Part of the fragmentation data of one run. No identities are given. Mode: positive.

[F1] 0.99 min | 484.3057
                MZ relative abundance
=====================================
           484.303                100
            88.113                 61
           431.353                 54
           403.356                 43
           413.343                 39
           449.361                 38
           467.372                 26
           389.342                 23
           467.353                  8
           263.194                  7

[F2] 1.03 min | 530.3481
                MZ relative abundance
=====================================
           530.348                100
           474.144                 15
            88.113                 14
           513.153                 13
           513.382                  6
           470.188                  5
            74.099                  5
           473.142                  4
           495.404                  3
           474.165                  3

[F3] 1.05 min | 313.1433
                MZ relative abundance
=====================================
            91.055                100
           149.024                 91
           205.090                 43
           296.232                  7
           289.954                  7
            65.043                  6
           205.077                  6
           239.066                  5
            83.055                  4
           271.939                  3

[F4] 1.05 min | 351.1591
                MZ relative abundance
=====================================
           277.085                100
           193.065                 49
           233.057                 32
           231.080                 23
           259.080                 21
           351.158                 18
           165.075                 18
           133.030                 15
           221.098                 14
           203.085                 12

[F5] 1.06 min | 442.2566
                MZ relative abundance
=====================================
           263.130                100
           397.209                 44
           397.193                 23
           442.262                 16
           119.084                 11
           129.050                  9
           119.091                  8
           172.942                  4
           111.042                  3

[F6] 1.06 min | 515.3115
                MZ relative abundance
=====================================
           515.314                100
            59.063                 17
           100.110                  4

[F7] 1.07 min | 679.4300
                MZ relative abundance
=====================================
           414.299                100
           662.404                 66
           644.400                 28
           679.433                 26
           432.321                 16
           339.265                 13
           321.260                  6

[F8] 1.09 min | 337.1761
                MZ relative abundance
=====================================
            59.063                100
           133.063                 76
           337.172                 30
           274.976                 20
           187.112                 17
           159.117                 15
            98.973                 12
           320.155                 11
           235.138                  9
           231.126                  9

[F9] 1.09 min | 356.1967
                MZ relative abundance
=====================================
           339.173                100
           283.111                 68
           227.045                 52
           129.070                 22
           356.200                 21
           171.125                 10
           147.115                  6
           128.063                  4
           189.130                  4

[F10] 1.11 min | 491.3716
                MZ relative abundance
=====================================
           389.211                100
           473.365                 47
           432.239                 45
           431.234                 34
           413.336                 29
           455.348                 23
           371.202                 21
           229.194                 16
           455.370                 15
           431.349                 15

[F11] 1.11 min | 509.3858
                MZ relative abundance
=====================================
           509.381                100
           474.367                 41
           492.387                 26
           330.253                 21
           473.354                 19
           327.232                 16
           474.349                 13
           438.354                 12
           184.078                  8
            97.067                  3

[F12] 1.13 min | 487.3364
                MZ relative abundance
=====================================
           434.369                100
           339.047                 66
           119.083                 52
           433.350                 37
           427.049                 25
           406.382                 24
            88.111                 23
            59.063                 18

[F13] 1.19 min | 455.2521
                MZ relative abundance
=====================================
            59.064                100

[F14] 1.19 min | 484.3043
                MZ relative abundance
=====================================
            88.114                100
           449.358                 77
           467.371                 51
           431.369                 47
            88.078                 40
           403.351                 37
           431.348                 35
           421.371                 17
           395.330                 17
           421.354                 13

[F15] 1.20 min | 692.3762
                MZ relative abundance
=====================================
           397.202                100
           279.160                 93
           149.025                 31
           205.088                 24
           263.129                 20
           414.227                  5
           296.188                  4
           119.086                  4

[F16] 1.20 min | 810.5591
                MZ relative abundance
=====================================
           810.557                100
           397.201                 71
           793.528                 10
           263.128                  7
           414.228                  5

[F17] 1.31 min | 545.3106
                MZ relative abundance
=====================================
           184.073                100
           527.329                 39
           104.108                 24
           185.076                 23
           125.000                  6
           105.111                  5
            86.098                  5
           526.329                  4

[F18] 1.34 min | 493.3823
                MZ relative abundance
=====================================
           493.381                100
           476.310                 75
           439.355                 66
           457.367                 33
           433.381                 33
           475.373                 28
           475.405                 26
           307.122                 25
           308.118                 18
           252.058                 17

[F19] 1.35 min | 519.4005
                MZ relative abundance
=====================================
           519.404                100
           501.399                 95
           403.358                 46
           483.393                 29
           184.073                 26
           187.152                 13
           104.108                 13
           279.231                  5
           149.133                  4

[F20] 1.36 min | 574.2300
                MZ relative abundance
=====================================
           574.236                100
           368.067                 23
           176.012                 12
           204.041                  9
           184.072                  7
           211.050                  4
           165.031                  2
           353.191                  2
           304.093                  2
           274.085                  2

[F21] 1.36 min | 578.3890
                MZ relative abundance
=====================================
           520.341                100
           184.074                 20
           578.393                 13
           451.170                  8
           561.285                  5
           516.238                  5
           104.109                  4
           395.099                  4
           502.332                  4
           339.044                  4

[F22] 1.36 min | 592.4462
                MZ relative abundance
=====================================
           575.406                100
           575.242                 36
           574.404                 12
           449.262                 10
           133.087                  9
           293.237                  8
           291.232                  8
           448.262                  7
           247.205                  7
           292.236                  7

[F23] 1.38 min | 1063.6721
                MZ relative abundance
=====================================
          1063.669                100
           520.338                 12
           544.338                 11
           543.325                  4
           542.325                  2
           647.439                  2
           545.341                  2
           522.350                  1
           521.340                  1
           542.312                  1

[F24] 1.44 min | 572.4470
                MZ relative abundance
=====================================
           184.073                100
           572.452                 44
           554.343                 15
            88.114                 11
           185.076                  6
           555.414                  5
           433.217                  5
           295.226                  4
           125.003                  4
           519.406                  4

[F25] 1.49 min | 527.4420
                MZ relative abundance
=====================================
           527.447                100
            59.062                 48
           468.275                 14
           219.170                 12
           184.073                 11
           327.207                 10
           425.199                  9
           104.108                  7
           275.153                  7
           502.337                  3

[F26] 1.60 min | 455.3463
                MZ relative abundance
=====================================
           455.346                100
           314.277                 45
            59.061                 28
           437.279                 11
           313.274                  6
            59.091                  4

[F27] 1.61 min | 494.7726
                MZ relative abundance
=====================================
           435.166                100
           229.001                 70
           379.103                 26
           476.368                 19
           477.214                 19
           183.040                 18
           477.234                 14
           184.074                 13
           459.323                 13
           477.356                 10

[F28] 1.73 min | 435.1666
                MZ relative abundance
=====================================
           435.166                100
           229.004                 49
           183.041                 31
           165.031                 16
           379.110                 12
           147.023                  7
           117.012                  7
           417.164                  5
           375.187                  4
           256.953                  4

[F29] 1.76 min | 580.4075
                MZ relative abundance
=====================================
           522.354                100
           184.073                 15
           539.136                  7
           497.090                  6
           504.346                  5

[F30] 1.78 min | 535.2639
                MZ relative abundance
=====================================
           535.270                100
            59.062                 20
           435.158                  4
           184.074                  3
           517.381                  3
           414.946                  3
           477.210                  3
           504.343                  3
           228.998                  2
           327.287                  2

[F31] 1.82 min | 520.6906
                MZ relative abundance
=====================================
           184.073                100
           502.328                 48
           502.402                 23
           104.107                 23
           461.258                 17
           503.403                 16
           489.772                 15
           475.206                 12
           457.209                 12
           503.303                 10

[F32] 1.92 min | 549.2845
                MZ relative abundance
=====================================
           549.290                100
            59.063                 23
           490.253                  7
           435.161                  6
           119.087                  6
           184.071                  6
           532.275                  4
           162.946                  2
           184.079                  1

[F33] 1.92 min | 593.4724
                MZ relative abundance
=====================================
           593.464                100
           575.471                 86
           533.351                 66
           557.450                 36
           558.463                 34
           472.170                 29
           403.359                 13
           576.455                 12
           477.303                 12
           576.296                 10

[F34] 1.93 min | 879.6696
                MZ relative abundance
=====================================
           599.430                100
           319.194                 45
           337.205                 29
           879.662                 15
           389.272                 14
           599.265                 12
           862.392                  9
           599.473                  4
           532.335                  4

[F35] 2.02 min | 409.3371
                MZ relative abundance
=====================================
           279.025                100
           392.278                 91
           149.021                 75
           150.027                 61
           349.263                 53
           167.033                 42
           177.088                 41
           163.074                 41
           151.077                 36
           209.122                 33

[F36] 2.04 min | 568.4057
                MZ relative abundance
=====================================
           510.357                100
           184.073                 16
           568.406                 16
           492.341                  8
           104.108                  4

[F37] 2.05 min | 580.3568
                MZ relative abundance
=====================================
           580.360                100
           184.072                 35
           119.087                  3
           415.216                  3
           545.423                  2
           522.349                  2
           476.125                  2
           545.444                  2
           146.075                  2
           518.128                  2

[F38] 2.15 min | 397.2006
                MZ relative abundance
=====================================
           119.086                100
           149.028                 20
           150.029                 16
           263.129                 16
           256.969                 10
           149.038                  8
           380.211                  6

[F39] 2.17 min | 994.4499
                MZ relative abundance
=====================================
           489.215                100
           433.152                 49
           506.240                 31
           994.449                 31
           377.092                 21
           865.294                 14
           921.358                  9
           865.326                  5
           977.401                  4
           977.426                  4

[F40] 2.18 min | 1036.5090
                MZ relative abundance
=====================================
           531.274                100
           548.299                 48
          1036.508                 29
           397.201                  7
           119.086                  5

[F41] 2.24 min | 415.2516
                MZ relative abundance
=====================================
           295.193                100
           313.204                 40
           355.217                 17
           373.230                  6
           119.087                  3

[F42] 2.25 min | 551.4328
                MZ relative abundance
=====================================
           534.285                100
           295.194                 85
           313.204                 46
           551.434                 43
           119.085                 26
           238.167                 19
           120.087                 13
           237.163                 13
           133.065                 11
           309.139                  7

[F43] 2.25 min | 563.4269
                MZ relative abundance
=====================================
           563.427                100
           546.251                  9
           503.255                  8
           283.189                  7
           504.262                  6
           339.244                  6
           503.283                  5
           341.306                  4
           504.240                  2
           503.315                  2

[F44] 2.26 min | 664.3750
                MZ relative abundance
=====================================
           664.383                100
           184.072                 11
           524.384                  4
           647.397                  3
           535.822                  2
           295.196                  2
           116.107                  1

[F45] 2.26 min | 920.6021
                MZ relative abundance
=====================================
           860.602                100
           664.379                 40
           920.592                 11
           664.362                  7

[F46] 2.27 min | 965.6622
                MZ relative abundance
=====================================
           845.621                100
           649.401                 56
           905.647                 30
           863.619                  6
           667.411                  6
           863.651                  5

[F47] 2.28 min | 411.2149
                MZ relative abundance
=====================================
           310.170                100
           351.197                 30
           328.181                 29
           149.023                 15
           150.027                 12
           262.150                  9
           370.186                  7
           306.138                  7
           308.153                  5
           285.095                  5

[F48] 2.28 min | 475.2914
                MZ relative abundance
=====================================
           295.195                100
           313.205                 42
           355.217                 37
           373.230                 10
           331.216                  4
           475.298                  4
           415.233                  4
           355.242                  4

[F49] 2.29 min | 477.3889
                MZ relative abundance
=====================================
           297.201                100
           295.193                 68
           357.224                 63
           296.199                 43
           417.256                 37
           313.199                 36
           315.205                 32
           417.155                 18
           321.028                 16
           355.213                 16

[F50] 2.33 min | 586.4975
                MZ relative abundance
=====================================
           299.257                100
           281.247                 97
           551.462                 87
           317.266                 83
           279.229                 82
           586.501                 77
           569.481                 62
           253.213                 52
           515.441                 50
           263.234                 47

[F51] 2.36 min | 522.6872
                MZ relative abundance
=====================================
           184.072                100
           504.343                 28
           104.109                 23
           504.416                 20
           505.422                 18
           487.351                 13
           468.387                  7
           459.233                  7
           393.088                  7
           504.369                  6

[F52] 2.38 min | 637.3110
                MZ relative abundance
=====================================
           637.316                100
           577.286                 27
           506.360                 23
           521.268                 19
           104.107                  9
           184.072                  7
           462.192                  5
           251.958                  5
           321.207                  4
           543.358                  4

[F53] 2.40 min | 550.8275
                MZ relative abundance
=====================================
           550.831                100
           533.283                 68
           506.358                 53
           184.074                 49
           119.086                 34
           521.267                 30
           237.164                 24
           279.125                 17
           477.181                 16
           462.189                 14

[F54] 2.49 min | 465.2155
                MZ relative abundance
=====================================
           331.151                100
           235.151                 94
           237.165                 11
           220.134                 11
           119.086                  4

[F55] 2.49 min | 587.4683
                MZ relative abundance
=====================================
           305.245                100
           552.476                 12
           221.183                 10
           290.238                  9
           570.490                  8
           570.306                  7
           516.451                  7
           534.453                  6
           585.529                  6
           527.177                  5

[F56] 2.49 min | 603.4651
                MZ relative abundance
=====================================
           321.210                100
           603.467                 63
           339.221                 26

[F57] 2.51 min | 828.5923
                MZ relative abundance
=====================================
           546.353                100
           828.594                 16
           487.281                  9
           768.301                  3

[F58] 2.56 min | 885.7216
                MZ relative abundance
=====================================
           603.464                100
           321.211                 47
           885.718                 29
           638.305                 14
           339.220                 14
           825.512                 10
           637.319                  6
           849.514                  6
           654.324                  4
           615.419                  4

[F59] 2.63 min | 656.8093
                MZ relative abundance
=====================================
           639.312                100
           583.249                 44
           582.245                 10
           527.187                  9
           526.183                  5
           637.304                  4

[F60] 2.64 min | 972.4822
                MZ relative abundance
=====================================
           637.306                100
           654.332                 26
           581.243                 17
           972.484                 17

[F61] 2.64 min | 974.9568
                MZ relative abundance
=====================================
           637.305                100
           659.287                 60
           638.309                 48
           974.964                 44
           639.312                 34
           640.314                 20
           581.243                 20
           654.331                 15
           656.338                  8
           582.247                  8

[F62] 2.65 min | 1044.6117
                MZ relative abundance
=====================================
           637.306                100
           654.332                 38
          1044.608                 16
           581.241                 10
           391.285                  6

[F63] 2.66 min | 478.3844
                MZ relative abundance
=====================================
            88.112                100
           478.387                 42
           425.340                 14
           418.182                 10
            88.078                  6
           401.228                  5

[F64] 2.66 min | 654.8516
                MZ relative abundance
=====================================
           637.305                100
           581.242                 88
           525.181                 29
           638.313                 12
           337.024                 10
           393.087                 10
           469.118                  7
           582.247                  5

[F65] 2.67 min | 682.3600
                MZ relative abundance
=====================================
           682.364                100
           637.310                 20
           581.244                 14
           525.186                  3
           337.025                  2
           393.081                  1
           651.813                  1

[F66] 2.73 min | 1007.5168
                MZ relative abundance
=====================================
           637.306                100
           724.408                 59
           654.330                 21
          1007.522                 18
           947.515                 14
           581.241                 11
           638.308                  5
            88.113                  4
           945.505                  4

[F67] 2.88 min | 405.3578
                MZ relative abundance
=====================================
           405.359                100
           387.344                 42
           388.279                 35
           259.034                 28
           242.186                 27
           238.913                 27
           278.230                 26
           212.939                 17
           149.024                 17
           194.921                 16

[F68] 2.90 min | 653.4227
                MZ relative abundance
=====================================
           219.175                100
           653.426                 57
           636.297                 36
           524.281                 23
           580.228                 23
           163.113                 12
           636.395                 10
           580.329                 10
           532.276                  6
           550.223                  4

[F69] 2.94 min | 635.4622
                MZ relative abundance
=====================================
           635.455                100
           355.218                 15
           373.226                 11
           575.217                  5
           119.084                  4
           579.213                  4
           355.239                  3
            59.066                  2
           618.424                  1
           579.228                  1

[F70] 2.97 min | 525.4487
                MZ relative abundance
=====================================
           184.072                100
           525.449                 80
           507.365                 52
           342.311                 29
           104.106                 24
            59.063                 18

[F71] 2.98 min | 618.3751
                MZ relative abundance
=====================================
            88.114                100
           618.371                 68
           531.259                 16
           531.291                 12
           397.202                  8
           514.237                  8
           119.088                  5
           337.234                  5
           102.128                  4
           545.070                  4

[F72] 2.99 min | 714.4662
                MZ relative abundance
=====================================
           714.465                100
           184.073                 37
           679.480                  9
           669.333                  6
           697.488                  3
           654.405                  3
           610.165                  3
           279.094                  2

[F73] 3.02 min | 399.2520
                MZ relative abundance
=====================================
           399.254                100
           299.161                 51
           338.975                 36
           199.073                 31
           356.966                 31
           338.957                 27
           256.964                 15
           274.971                 12
           256.976                 11
           234.997                 11

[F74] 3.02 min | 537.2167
                MZ relative abundance
=====================================
           481.158                100
           211.018                 47
           425.092                 25
           229.028                 22
           355.065                 17
           274.983                 13
           211.033                 12
           181.011                  9
           269.129                  9
           372.943                  8

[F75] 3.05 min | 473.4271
                MZ relative abundance
=====================================
           413.266                100
           455.394                 92
           189.102                 43
           455.415                 21
            88.112                 15
           188.988                 11
           415.271                  8
            59.062                  7
           413.227                  6
           231.036                  6

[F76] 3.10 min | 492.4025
                MZ relative abundance
=====================================
           363.173                100
           475.296                 89
           102.129                 83
           419.236                 48
           307.110                 44
           251.047                 34
           325.212                  8
           475.177                  7
           397.077                  4

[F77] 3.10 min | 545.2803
                MZ relative abundance
=====================================
           435.165                100
           228.999                 23
           379.108                 14
           183.047                  7

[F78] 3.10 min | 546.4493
                MZ relative abundance
=====================================
           546.448                100
           427.299                 11
           436.173                  6
           183.041                  4
           323.224                  4
           229.007                  3
           529.371                  3
           322.245                  2
           229.079                  2
           228.996                  2

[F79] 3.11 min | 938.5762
                MZ relative abundance
=====================================
           531.274                100
           391.290                 16
           548.305                 16
           938.583                  8
           411.180                  7
           397.203                  5
           119.085                  5
           235.148                  4
           263.124                  3

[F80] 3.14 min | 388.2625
                MZ relative abundance
=====================================
           235.150                100
           371.230                 48
           220.124                 28
           222.143                 18
           133.088                 17
           119.089                 16
           129.056                 13
           371.318                 13
           237.157                 12
           251.140                 12

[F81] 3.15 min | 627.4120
                MZ relative abundance
=====================================
           219.175                100
           627.413                 80
           609.426                 30
           434.369                 20
           567.364                 14
           610.409                  4
           585.189                  4

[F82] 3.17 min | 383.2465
                MZ relative abundance
=====================================
           323.224                100
           341.235                 41
           383.248                 24

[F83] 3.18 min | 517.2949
                MZ relative abundance
=====================================
           119.087                100
           237.165                 36
           473.346                 31
           235.145                 22
           517.294                  5
           324.183                  4

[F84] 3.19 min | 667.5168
                MZ relative abundance
=====================================
           667.514                100
           323.225                 29
           607.496                 17
           309.210                 16
           341.238                 11
           327.221                  7
           383.250                  6
           625.487                  2
           415.280                  1
           359.240                  1

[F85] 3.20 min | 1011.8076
                MZ relative abundance
=====================================
           667.518                100
          1011.812                 85
           727.539                 14
           685.530                  5
           309.210                  5
           653.504                  4

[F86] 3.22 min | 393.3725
                MZ relative abundance
=====================================
           149.023                100
           150.027                 85
           352.313                 60
           151.027                 40
           168.040                 14
           167.033                 11
           281.163                  6
           280.162                  6

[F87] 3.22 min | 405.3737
                MZ relative abundance
=====================================
           405.373                100
           341.257                 28
           323.207                 14
           387.371                 11
           149.020                  8
            67.057                  6
            59.066                  4
           387.274                  4

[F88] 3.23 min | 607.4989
                MZ relative abundance
=====================================
           323.224                100
           341.238                 46
           590.449                 12
           334.725                  7
           547.263                  4

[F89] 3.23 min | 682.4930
                MZ relative abundance
=====================================
           682.489                100
           664.478                 36
           327.290                 20
           338.193                 16
           622.465                 14
           324.193                 11
           338.208                 10
           430.258                 10
           324.179                  9
           342.197                  8

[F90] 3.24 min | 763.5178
                MZ relative abundance
=====================================
           763.517                100
           727.539                 28
           653.506                 25
           635.495                 21
           309.212                 18
           401.255                 10
           383.247                 10
           419.228                  8
           667.515                  6
           327.217                  5

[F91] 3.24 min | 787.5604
                MZ relative abundance
=====================================
           443.269                100
           787.564                 83
           667.521                 26
           309.210                 23
           727.526                 21
           727.549                 15
           327.222                 14
           383.248                 12
           653.498                 10
           635.498                  7

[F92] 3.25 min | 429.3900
                MZ relative abundance
=====================================
           383.329                100
           369.199                 94
           394.396                 35
           327.073                 31
           165.087                 25
           165.092                 25
           187.159                 24
           253.251                 21
           179.138                 17
           317.096                 15

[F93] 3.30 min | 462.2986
                MZ relative abundance
=====================================
           237.162                100
           209.120                 17
           445.124                 13
           445.284                  9
           135.080                  8
           429.091                  8
           445.261                  6
           341.014                  6
           195.119                  5
           208.124                  5

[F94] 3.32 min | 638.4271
                MZ relative abundance
=====================================
           638.426                100
            59.063                 24
           582.250                  6
           636.352                  5
           578.180                  4
           578.372                  3
           543.052                  3
           526.182                  2
           578.201                  2
           582.293                  1

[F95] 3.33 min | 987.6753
                MZ relative abundance
=====================================
           597.402                100
           219.172                 47
           391.287                 16
           580.375                 12
           987.675                  6
           927.587                  4

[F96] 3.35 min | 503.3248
                MZ relative abundance
=====================================
           323.227                100
           443.267                 58
           383.248                 31
           485.352                 30
           327.224                 25
           309.211                 22
           341.229                 21
           341.249                 13
           383.239                  9
            59.062                  8

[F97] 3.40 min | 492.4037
                MZ relative abundance
=====================================
           102.128                100
           363.171                 68
           475.297                 64
           419.235                 41
           492.402                 28
           307.110                 21
           251.048                 14
           100.114                  9
           269.157                  7
           475.318                  7

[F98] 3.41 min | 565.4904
                MZ relative abundance
=====================================
           478.390                100
           460.375                 19
           547.381                 18
           530.438                  9
            88.113                  8
           375.007                  8
           548.326                  7
           478.419                  6
           175.127                  5
           529.272                  4

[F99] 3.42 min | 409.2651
                MZ relative abundance
=====================================
           149.023                100
           392.287                 48
           150.027                 38
           349.240                 24
           167.038                 19
           279.146                 16
           409.261                  8
           392.309                  6
           391.288                  6
            71.087                  5

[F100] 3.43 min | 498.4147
                MZ relative abundance
=====================================
           463.378                100
           445.365                 50
           177.092                 15
           427.355                 12
           403.362                  9
           498.413                  8
           417.368                  5
           399.355                  5
           137.059                  5
           139.077                  4

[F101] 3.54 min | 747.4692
                MZ relative abundance
=====================================
           618.320                100
           506.192                 56
           747.470                 49
           562.257                 44
           674.382                 37
           730.436                 12
           276.096                 11
           438.202                  8
           294.105                  7
           400.148                  6

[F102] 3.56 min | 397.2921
                MZ relative abundance
=====================================
           173.045                100
           380.215                 88
           149.025                 80
           150.026                 74
           285.170                 64
           323.221                 59
           155.030                 53
           119.087                 48
           380.225                 47
           337.243                 39

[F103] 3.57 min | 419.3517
                MZ relative abundance
=====================================
           149.021                100
           149.032                 70
           401.298                 55
           273.178                 46
           210.955                 40
           252.938                 33
           131.084                 32
           184.071                 28
           172.946                 27
            71.089                 18

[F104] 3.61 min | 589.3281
                MZ relative abundance
=====================================
           589.327                100
            59.062                 17
           491.285                  7
            59.069                  3

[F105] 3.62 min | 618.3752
                MZ relative abundance
=====================================
           618.371                100
            88.112                 43
           558.040                 22
           556.234                 22
           556.279                 16
           349.187                 13
           119.084                 13
           558.250                 11
           466.237                 10

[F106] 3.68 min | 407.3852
                MZ relative abundance
=====================================
           366.326                100
           389.367                 15
           390.109                  9
           149.022                  8
           151.138                  8
           286.919                  8
           365.331                  7
           263.267                  6
           389.340                  5
           378.284                  5

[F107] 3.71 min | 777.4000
                MZ relative abundance
=====================================
           704.310                100
           760.372                 94
           777.397                 43
           648.247                 21
           592.189                 14
           163.110                 10
           542.203                 10
           486.146                  9
           446.140                  4

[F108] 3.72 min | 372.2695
                MZ relative abundance
=====================================
           235.148                100
           372.269                 79
           119.084                 40
           220.125                 33
           355.111                 26
           355.122                  9
           163.022                  6
           355.092                  5
            88.076                  3

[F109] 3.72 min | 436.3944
                MZ relative abundance
=====================================
           149.023                100
           391.277                 73
           391.292                 59
           419.361                 26
           273.168                 12
           256.960                 11
           419.390                 11
           419.170                 11
           395.297                 11
           392.809                 11

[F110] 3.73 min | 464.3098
                MZ relative abundance
=====================================
           447.282                100
           181.025                 27
           237.167                 16
           429.086                 13
           119.087                  8
           464.309                  8
           197.244                  6
           235.151                  5
            74.095                  4

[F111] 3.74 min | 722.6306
                MZ relative abundance
=====================================
           364.322                100
           722.629                 28
           662.409                  4
           496.237                  4
            88.112                  3

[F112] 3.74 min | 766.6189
                MZ relative abundance
=====================================
           391.284                100
           149.022                 17
           279.157                  8
           766.618                  7
           167.033                  7
           261.151                  5
           408.302                  3

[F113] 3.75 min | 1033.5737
                MZ relative abundance
=====================================
           675.266                100
          1033.573                 49
           381.298                 10

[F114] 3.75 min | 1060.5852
                MZ relative abundance
=====================================
           653.281                100
           670.311                 37
          1060.583                 22
           391.284                 10
           597.211                  5

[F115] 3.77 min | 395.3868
                MZ relative abundance
=====================================
           395.392                100
           378.329                 50
           149.025                 31
           195.122                 25
           151.027                 12
           246.940                 11
            89.058                 10
           350.342                  6
           229.933                  5
           196.124                  4

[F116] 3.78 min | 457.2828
                MZ relative abundance
=====================================
           457.286                100
           323.227                 94
           341.236                 50
           397.298                 15
           415.307                 14
           341.257                 13
           397.274                 12
           285.170                 10
           337.245                 10
           355.257                  9

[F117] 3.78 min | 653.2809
                MZ relative abundance
=====================================
           653.279                100
           597.220                 16
           597.242                 13
           636.332                  8
           541.145                  6
           635.294                  5
           580.268                  5
           547.146                  4
           597.187                  3
           409.074                  2

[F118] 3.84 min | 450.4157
                MZ relative abundance
=====================================
            59.063                100
           347.315                 84
           450.410                 32
           433.388                 25
           341.054                 23
           151.096                 16
            60.066                 11
           415.361                 10
           267.000                 10
           433.160                  9

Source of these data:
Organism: Homo sapiens
Clinical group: metabolic syndrome
Material: plasma
Time: visit 1
Title: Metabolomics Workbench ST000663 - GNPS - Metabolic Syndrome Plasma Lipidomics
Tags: Metabolomics Workbench, ST000663, MS analysis
